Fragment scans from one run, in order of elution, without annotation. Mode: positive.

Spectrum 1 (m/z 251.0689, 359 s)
strong (>30%): 251.0677
medium (5-30%): 107.0843 113.0655 119.0901 132.9966 149.0570 171.0174 193.0952 203.0321 214.0601 216.0782 226.0250 228.0685 238.0596 241.0521

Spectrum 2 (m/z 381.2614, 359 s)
strong (>30%): 313.1434 381.2608
medium (5-30%): 80.0268 133.0999 141.0892 149.0161 187.0371 191.0302 201.0529 203.0346 213.0585 229.0487 243.0345 245.0833 263.0836 270.0793 271.0963 314.1508 346.0763 349.0854 361.0903 371.1649

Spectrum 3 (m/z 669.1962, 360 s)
strong (>30%): 411.1042 438.1988
medium (5-30%): 345.2310 381.0561 412.1101 437.1945 439.2073 441.1127
weak (<5%): 156.1156 205.0795 241.1103 281.1348 284.1872 347.1431 349.1330 359.0758 381.2010 411.9652 413.1104 424.2281 440.2083 442.1370

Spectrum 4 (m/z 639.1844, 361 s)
strong (>30%): 411.1060
medium (5-30%): 281.0753 304.1617 381.1011 383.1648 412.1209 437.1887
weak (<5%): 147.1171 177.0512 233.9696 315.2632 369.2012 381.2643 384.1693 389.1246 413.1104 413.1372 434.1168 438.1934 479.5833 485.3328 495.1987

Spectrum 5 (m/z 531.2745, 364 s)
strong (>30%): 119.0856
medium (5-30%): 120.0889 133.0655 263.1280 531.2763
weak (<5%): 83.0487 111.0436 116.0715 118.0873 135.0804 264.1318 397.2015 411.1802

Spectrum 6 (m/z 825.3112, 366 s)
strong (>30%): 437.1958 438.1924
medium (5-30%): 349.1375 410.1005 411.0888 439.2015 460.4213 497.1820
weak (<5%): 123.0825 207.0154 217.0613 268.1446 296.0410 360.1705 414.2112 426.2323 440.3900 467.6921 483.2722 568.2642 637.3779 710.6999

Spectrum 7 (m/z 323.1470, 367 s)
strong (>30%): 255.0533 270.0768 323.1473
medium (5-30%): 227.0572 281.0769
weak (<5%): 170.0643 199.0625 239.0722 282.0865

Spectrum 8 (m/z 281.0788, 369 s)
strong (>30%): 281.0812
medium (5-30%): 81.0328 85.0276 97.1003 165.0926 167.0359 169.1314 181.0807 189.0546 196.1177 240.1669 250.0860 253.9314 258.0641 268.9114
weak (<5%): 107.0834 135.0824 175.1182 220.1363 222.1201 234.9883 262.1248

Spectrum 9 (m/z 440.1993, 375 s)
strong (>30%): 440.2009
medium (5-30%): 127.0374 147.0381 153.0164 159.0012 177.0085 215.1095 219.0608 235.0621 278.1871 293.0504 325.1572 349.1058 350.1653 359.1712 360.1703 411.1680 423.1699 426.0891 437.2429 438.1939 438.2586

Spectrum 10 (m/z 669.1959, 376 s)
strong (>30%): 441.1159
medium (5-30%): 411.1146 426.0947 442.1174 443.1267
weak (<5%): 183.1134 209.0102 211.0295 242.1170 253.0145 285.0034 298.8969 345.2431 349.1352 414.2812 427.0912 440.9793 441.0441 493.1058 538.0123 561.2115 622.2330

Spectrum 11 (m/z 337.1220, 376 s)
strong (>30%): 121.1061 125.0163 127.0159 195.0653 284.0457 305.0817 310.0776 312.1388 325.0942 335.1776 335.2209
medium (5-30%): 117.0590 128.0595 131.0888 150.1330 173.0614 218.0792 227.1510 265.1533 310.1067 319.2247 322.2743

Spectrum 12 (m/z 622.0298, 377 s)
strong (>30%): 622.0295
medium (5-30%): 245.9381 393.9626 477.9915 540.0047
weak (<5%): 155.0850 202.9533 212.9175 231.9125 246.9257 247.9333 257.0795 288.1168 289.9385 290.0164 292.9586 309.9475 351.9655 371.9700 398.9817 413.9731 576.1232

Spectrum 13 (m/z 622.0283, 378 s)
strong (>30%): 622.0306
medium (5-30%): 226.9151 245.9343 540.0002 558.0094
weak (<5%): 101.0630 173.0558 210.9226 212.9166 227.9272 228.1365 271.9294 289.9405 297.8191 304.0488 331.9488 341.1052 365.1387 393.3421 393.9652 396.1017 455.9785

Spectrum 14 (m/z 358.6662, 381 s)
strong (>30%): 277.1410 358.6685
medium (5-30%): 81.0686 85.0285 113.0104 131.0011 140.9835 147.0314 149.0109 156.0358 165.0135 173.1311 182.0302 196.1128 217.0406 240.9834 278.1434 293.0553 311.0653 317.1782 326.0808 356.2489

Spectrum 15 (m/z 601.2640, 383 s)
strong (>30%): 375.2516 601.2697
medium (5-30%): 99.0460 115.0381 125.0560 139.0065 149.0220 151.0551 243.1724 249.0083 341.0581 342.0470 345.2025 345.2399 346.2412 376.2115 376.2549 583.2542 584.2624
weak (<5%): 147.0925 284.9732 437.1996

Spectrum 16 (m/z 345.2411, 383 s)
strong (>30%): 125.0592 243.1736 343.2334
medium (5-30%): 81.0294 95.0868 97.0606 107.0874 154.0171 163.0783 210.1487 226.1322 227.0706 227.1770 229.0494 259.0854 297.1032 300.0347 304.9991 329.1553 333.1017 343.0876 343.1669

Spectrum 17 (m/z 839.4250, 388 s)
strong (>30%): 839.4232
medium (5-30%): 122.0326 136.0786 156.0778 156.1125 167.0293 177.0128 183.0639 201.0591 373.1270 403.1521 510.3262 515.3158 516.2271 516.3230 531.6453 589.1733 596.1661 600.7399 622.1296 677.3648 779.6853

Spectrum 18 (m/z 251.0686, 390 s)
strong (>30%): 251.0694
medium (5-30%): 76.0416 80.9489 123.0420 154.0569 156.0141 205.1253 209.0841 217.1178 226.0499 230.0975 231.0690 233.1079
weak (<5%): 175.0306 188.1168

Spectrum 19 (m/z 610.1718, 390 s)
strong (>30%): 219.0660 272.0558 273.0592 338.1058 349.1435 610.1702
medium (5-30%): 147.0454 203.0335 218.0569 244.0582 274.0712 285.0718 292.0925 295.0789 310.1065 323.0922 339.1183 340.1195 350.1508 351.2148 381.0949 490.1100

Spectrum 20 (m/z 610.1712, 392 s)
strong (>30%): 272.0536 273.0623 349.1419 610.1700
medium (5-30%): 203.0361 218.0571 219.0644 244.0587 245.0688 274.0677 281.0773 287.0471 323.0944 324.0927 337.1029 338.1117 339.1324 350.1456 359.1719 463.1253 607.3018 607.3980

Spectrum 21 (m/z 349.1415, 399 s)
strong (>30%): 349.1390
medium (5-30%): 88.0243 133.0890 147.1194 151.0706 152.0034 189.0782 195.1219 201.0898 217.1339 221.1171 233.0079 239.0944 289.1396 294.1411 335.2800
weak (<5%): 169.0979 187.1476 241.0119 243.1549 247.9355 345.2502

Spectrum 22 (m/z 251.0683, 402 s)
strong (>30%): 251.0702
medium (5-30%): 97.9920 113.0961 121.0651 137.0595 181.0736 181.1246 189.0847 195.0661 204.1009 217.0899 227.0164 228.0441 231.0465 245.1052 249.1870
weak (<5%): 188.0048

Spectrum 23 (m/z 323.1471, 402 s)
strong (>30%): 294.0760 323.1487
medium (5-30%): 268.0635 281.0785 282.0826 295.0792 299.0954 309.1028 310.1080
weak (<5%): 161.0547 213.0509 215.0526 241.0472 253.0849 255.0645 261.1060 263.1442 292.1061 296.0826 297.1134 308.0981 321.1375

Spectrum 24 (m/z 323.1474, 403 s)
strong (>30%): 281.0784 294.0764 323.1458
medium (5-30%): 229.0809 239.0710 266.0758 268.0598 289.1662 292.1000 295.0820 299.0861 308.1023 309.0983 321.2064
weak (<5%): 115.0517 217.0497 227.0686 238.0822 241.0468 265.1533 270.0884 297.1216

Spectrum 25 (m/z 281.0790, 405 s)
strong (>30%): 281.0815
medium (5-30%): 85.1023 95.0772 97.0955 121.0998 135.0455 137.0618 141.0272 181.1201 183.1165 200.9866 210.0617 210.0833 210.9639 212.8836 219.0522 219.1673 223.1249 224.1849 224.9665 229.0729 250.0652

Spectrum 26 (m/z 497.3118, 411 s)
strong (>30%): 85.0312 91.0557 240.2439 259.0963 267.1055 441.2385 495.2162 497.3167
medium (5-30%): 119.0840 184.0720 214.0784 222.2252 227.1429 229.0839 243.1955 258.1118 261.2276 269.2064 285.0440 314.2801 335.2573 406.0400

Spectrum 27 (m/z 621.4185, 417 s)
strong (>30%): 621.4189
weak (<5%): 131.0006 158.9956 193.0742 210.9229 219.0651 229.9213 246.9209 286.0700 290.9244 324.1269 330.0946 331.9422 338.1649 366.2078 391.1828 393.9914 394.2321 478.0042 540.0208 558.0108 619.3906

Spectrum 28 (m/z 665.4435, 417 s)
strong (>30%): 665.4450
weak (<5%): 163.1491 175.0360 243.1788 277.1366 287.1316 317.0838 331.1803 345.2499 349.2044 355.1135 411.0987 412.1139 441.1075 444.9959 534.2982 534.7856 537.3107 538.3124 662.4977 663.2546 663.3018

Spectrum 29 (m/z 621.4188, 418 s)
strong (>30%): 621.4190
weak (<5%): 224.9714 225.9300 254.9175 269.9358 281.1072 287.9454 310.1059 324.1227 352.1135 365.1908 373.9855 383.0990 393.9686 402.0966 475.9950 489.6751 510.2088 540.0020 558.0253 606.1683 618.4764

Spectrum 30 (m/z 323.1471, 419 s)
strong (>30%): 281.0811 323.1482
medium (5-30%): 282.0878 294.0767 299.0936
weak (<5%): 87.0813 97.1014 145.0995 213.0586 217.0487 223.0818 227.0244 227.0738 229.9907 239.0721 245.0801 269.0616 278.1182 281.1193 283.0951 288.1094 297.1173

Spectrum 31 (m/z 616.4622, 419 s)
strong (>30%): 133.0824 599.4408 616.4597
medium (5-30%): 85.1013 89.0588 99.1201 128.9515 165.0875 177.1091 240.1018 259.0496 273.2434 294.9404 345.2417 387.2179 459.2918 484.3781 487.1839 495.4085 531.2856 571.2223 600.4458

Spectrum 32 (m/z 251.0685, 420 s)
strong (>30%): 251.0655
medium (5-30%): 80.0267 113.9812 123.1167 179.0688 189.0464 189.1330 192.0249 192.1466 204.0927 207.1522 208.1242 216.1446 219.0724 227.0272 239.0731 240.0705 241.0816 248.0242
weak (<5%): 240.9072

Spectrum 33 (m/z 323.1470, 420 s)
strong (>30%): 281.0787 323.1484
medium (5-30%): 239.0757 241.0476 282.0800 294.0739 299.0849
weak (<5%): 86.1019 159.1182 175.0311 181.1037 182.0701 193.0445 211.1173 213.1227 225.0576 229.0649 237.0804 271.0942 294.1645 321.1112 321.1503

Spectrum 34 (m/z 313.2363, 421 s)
strong (>30%): 313.2342
weak (<5%): 84.9591 95.0895 97.0446 123.1163 142.1564 151.0563 181.0850 196.8370 230.0865 233.0119 239.0862 243.0586 246.0808 250.2091 257.0807 270.1234 277.2207 282.0254 286.0602 297.2478 301.0509

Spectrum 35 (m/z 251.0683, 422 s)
strong (>30%): 251.0707
medium (5-30%): 85.0302 113.0592 123.0413 125.0908 129.0210 171.1119 176.0852 189.0439 192.0276 195.0522 204.0701 209.0752 211.1680 235.1520 235.2048 249.1120

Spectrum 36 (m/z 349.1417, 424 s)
strong (>30%): 347.1720 349.1460
medium (5-30%): 105.0694 121.0292 136.9293 137.1344 162.9996 168.0871 174.1260 202.1065 203.1807 214.0605 224.0556 229.0836 289.2191 292.0751 305.1302 315.1385 326.9483 331.1966 335.0925 335.2723

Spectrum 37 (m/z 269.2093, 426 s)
strong (>30%): 269.2095
medium (5-30%): 93.0705 95.0832 113.0589 149.0260 151.0764 163.0731 165.0663 181.1211 189.1636 193.9979 194.1052 206.9291 214.0584 218.0329 229.0893 232.9902 247.0871 253.2122 256.1912 257.0724 258.0855

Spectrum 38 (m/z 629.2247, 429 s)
strong (>30%): 569.2039 570.2084 627.3368 629.2224
medium (5-30%): 425.1576 439.1475 440.1432 441.1914 442.1920 453.1589 467.1744 468.1794 469.1852 481.1533 495.1691 497.1784 500.2083 541.2075 542.2051 571.2053 597.2022 601.2299

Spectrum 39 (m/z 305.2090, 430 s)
strong (>30%): 290.0832 305.2084
medium (5-30%): 85.1058 89.0571 119.0440 162.0314 171.1260 181.1206 212.2225 235.0843 245.0427 259.0971 260.1280 261.1493 264.0721 264.1433 275.0784 275.1330 277.0318 277.0904 281.0768 303.1934

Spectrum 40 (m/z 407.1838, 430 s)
strong (>30%): 405.1375 407.1830
medium (5-30%): 95.0892 134.0601 152.1095 156.0387 163.0708 203.1040 219.0680 226.9953 235.0941 236.1683 242.9789 248.8992 259.2220 323.1435 335.1952 349.1583 367.1844 370.1093 375.0754 387.1258

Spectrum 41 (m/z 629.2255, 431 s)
strong (>30%): 439.1445 569.2073 570.2065 629.2245
medium (5-30%): 353.1988 412.1513 441.1927 443.1959 454.1602 467.1759 468.1691 469.1848 470.1788 481.1632 484.1544 500.2063 541.2065 542.2109 543.2104 571.2061 572.1995 601.2410

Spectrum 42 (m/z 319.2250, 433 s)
strong (>30%): 269.1376 281.0819 319.2253
medium (5-30%): 90.9766 110.9749 123.1222 181.1217 209.1239 213.0533 229.0878 252.1555 259.0987 260.1065 271.1074 276.0621 279.1026 299.0887 301.2158 302.2187 305.7801 308.1077 315.1140

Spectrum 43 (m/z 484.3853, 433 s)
strong (>30%): 89.0576 259.0967 311.2583 467.3641 484.3869
medium (5-30%): 101.0574 117.0927 133.0849 145.1107 177.1114 185.1900 217.0528 221.1370 224.1061 273.1581 273.2472 312.2626 335.1892 434.4820 467.3239 468.3695 482.2956

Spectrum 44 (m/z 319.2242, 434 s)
strong (>30%): 281.0789 301.2182 319.2241
medium (5-30%): 113.9844 123.0542 135.0820 145.0624 181.1221 189.0487 206.9391 214.1202 227.0667 259.0223 259.0953 259.1299 269.1431 299.0905 301.1657 302.2285 303.2304 304.1728 305.0475

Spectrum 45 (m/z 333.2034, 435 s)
strong (>30%): 333.2045
medium (5-30%): 89.0610 114.9544 115.9457 116.9977 123.1187 135.1120 137.0979 160.2076 166.0881 173.0201 184.1337 187.1067 195.1002 214.1209 217.1654 243.0338 247.2384 259.0998 273.0638 313.0810 315.1928

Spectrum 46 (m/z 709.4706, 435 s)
strong (>30%): 709.4696
medium (5-30%): 200.1029 251.0642 381.1964 454.3020 706.5190
weak (<5%): 83.0211 173.0572 229.0571 274.0750 276.0853 328.0441 379.1957 423.0194 489.2190 559.1385 607.2604 648.2661 705.5313 706.4046 707.3384 707.4674

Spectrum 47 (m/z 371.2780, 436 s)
strong (>30%): 371.2782
medium (5-30%): 81.0709 99.0787 286.0710
weak (<5%): 98.1060 111.0452 123.0864 131.0872 155.0762 167.0402 175.0392 210.0553 226.0459 239.0637 240.0668 287.0779 303.0227 312.0893 313.1043 340.1194 354.1423 355.1234

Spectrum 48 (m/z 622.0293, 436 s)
strong (>30%): 622.0279
medium (5-30%): 229.0858 259.0767 278.1492 289.9438 290.9240 295.1851 331.0580 366.1296 393.9645 461.1722 531.2289 539.3215 540.0017 575.2350
weak (<5%): 89.0614 286.0759 320.2434 323.1824 401.1216 415.1824 459.1686

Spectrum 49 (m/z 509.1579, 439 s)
strong (>30%): 251.0684 281.0799
medium (5-30%): 81.0673 151.0751 269.0797 282.0827 299.0936 506.3617 506.4454 506.8658 507.3190
weak (<5%): 105.0708 111.0756 141.0142 203.0833 255.1759 282.0526 284.8947 359.1733 488.1748 507.2375 507.4065

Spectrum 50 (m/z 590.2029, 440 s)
strong (>30%): 324.1237 590.2036
medium (5-30%): 226.0476 235.0600 268.0594 280.0594 294.0771 308.0960 338.1033 340.1231 349.1419 361.2362
weak (<5%): 266.0808 281.0661 283.1207 295.0771 312.0710 331.2171 426.0886 514.1177 525.2729 544.1644

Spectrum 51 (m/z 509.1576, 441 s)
strong (>30%): 251.0693 281.0795
medium (5-30%): 282.0798 283.0909 299.0870 506.8552 507.2834 507.3596
weak (<5%): 165.0226 184.0339 196.1222 205.1227 227.0582 232.0407 249.2991 252.0431 252.0764 253.0702 315.9732 322.1250 381.0613 395.1176

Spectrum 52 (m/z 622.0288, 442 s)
strong (>30%): 622.0295
medium (5-30%): 361.2401 362.2408 540.0055
weak (<5%): 124.0558 206.9767 232.9306 247.9288 255.0842 255.2320 274.9303 286.0017 291.9396 298.0504 331.9552 334.1832 340.2701 349.1246 428.1438 475.9909 537.2469 540.9927

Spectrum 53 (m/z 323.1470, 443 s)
strong (>30%): 281.0793 323.1467
medium (5-30%): 213.0540 255.0623 259.0939 275.2062 283.0959 285.1207 299.0934 305.2717 321.2425
weak (<5%): 81.0682 85.1055 185.0587 199.1323 217.0473 241.0506 267.0512 282.0870 290.0823 306.9008 310.1040

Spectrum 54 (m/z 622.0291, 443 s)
strong (>30%): 622.0287
medium (5-30%): 361.2357 477.1887 540.0115 607.2588 610.2393
weak (<5%): 182.9670 229.0850 244.9291 303.1906 315.0042 350.1248 352.1930 365.1457 393.9691 464.1901 537.2032 550.2297 558.0157 565.2427 611.2449 619.3588

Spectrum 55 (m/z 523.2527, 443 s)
strong (>30%): 184.0722 523.2512
medium (5-30%): 209.0638 229.0968 251.0665 259.0966 265.0869 266.0924 281.0781 293.2090 323.1476 339.2878 369.1920 394.0897 398.1893 415.2422 415.2696 484.2165 521.3372
weak (<5%): 109.0975 181.0197 483.1686

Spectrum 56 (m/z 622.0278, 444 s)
strong (>30%): 622.0306
medium (5-30%): 361.2369 610.2427
weak (<5%): 123.1209 183.1107 212.9174 224.9202 227.9980 228.9068 290.9279 305.2692 333.1815 375.0992 381.6846 391.1490 435.1781 519.2131 523.2235 547.2342 551.2401 565.2444 619.4315

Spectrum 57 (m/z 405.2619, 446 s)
strong (>30%): 405.2661
medium (5-30%): 80.9460 165.0172 177.0097 179.0309 182.0768 185.0892 195.0723 213.0549 217.0495 291.0612 317.1819 327.1678 335.1240 349.1391 363.1126 371.0961 373.0882 387.2405 389.0795 403.1423 403.2409

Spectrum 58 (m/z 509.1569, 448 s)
strong (>30%): 251.0684 281.0798
medium (5-30%): 195.0016 252.0748 255.2320 268.3009 269.0789 282.0818 299.0857 300.0914 312.2903 313.2898 506.4422 507.2948 507.3444
weak (<5%): 219.0643 283.0804 284.1833 401.1139 449.2878 479.1465 507.2527

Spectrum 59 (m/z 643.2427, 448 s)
strong (>30%): 541.2081 569.2045 570.2175 643.2415
medium (5-30%): 238.9979 346.2489 397.1313 426.1675 441.1930 442.1896 453.1556 467.1782 468.1760 469.1961 470.1918 479.2170 497.1910 542.2097 571.2173 597.2020 623.2485 641.2843

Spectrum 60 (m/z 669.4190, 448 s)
strong (>30%): 669.4226
medium (5-30%): 81.0299 98.9749 125.0664 143.0721 155.0715 345.2454 345.3039 347.1746 349.1407 350.1607 356.2232 369.2639 393.1695 441.1175 441.9676 450.0983 488.0986 510.7362 577.1869 666.4715 667.3546

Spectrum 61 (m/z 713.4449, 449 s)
strong (>30%): 713.4377
medium (5-30%): 120.0806 216.0813 225.1421 229.0854 244.1314 259.0993 280.2190 288.0822 299.0978 301.2128 351.0803 351.1813 362.9545 391.1927 411.1607 467.1300 488.2043 492.1866 536.2678 621.2549 679.2263

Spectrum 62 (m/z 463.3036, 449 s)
strong (>30%): 463.3039
medium (5-30%): 230.1006 259.1055 445.2964 446.2965 460.3374 461.3030 461.8009
weak (<5%): 97.1025 131.1067 203.7809 209.0615 213.0553 219.1703 262.1582 269.3020 331.2455 348.1173 393.3449 427.6513 440.0790 444.3369

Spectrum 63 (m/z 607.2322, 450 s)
strong (>30%): 349.1416 379.2819 605.2952
medium (5-30%): 120.9955 199.0768 213.0532 244.1784 249.0086 290.1055 304.9292 307.1683 323.1560 324.1196 330.1093 340.1533 345.2424 346.2498 350.1390 351.1810 371.0493 391.1853 509.2982

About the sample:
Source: Citrus sinensis
MS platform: maXis 4G
Preparation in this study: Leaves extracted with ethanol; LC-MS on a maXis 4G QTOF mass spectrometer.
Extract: ethanol
Method: maXis 4G LC-MS
Material: leaf
Study: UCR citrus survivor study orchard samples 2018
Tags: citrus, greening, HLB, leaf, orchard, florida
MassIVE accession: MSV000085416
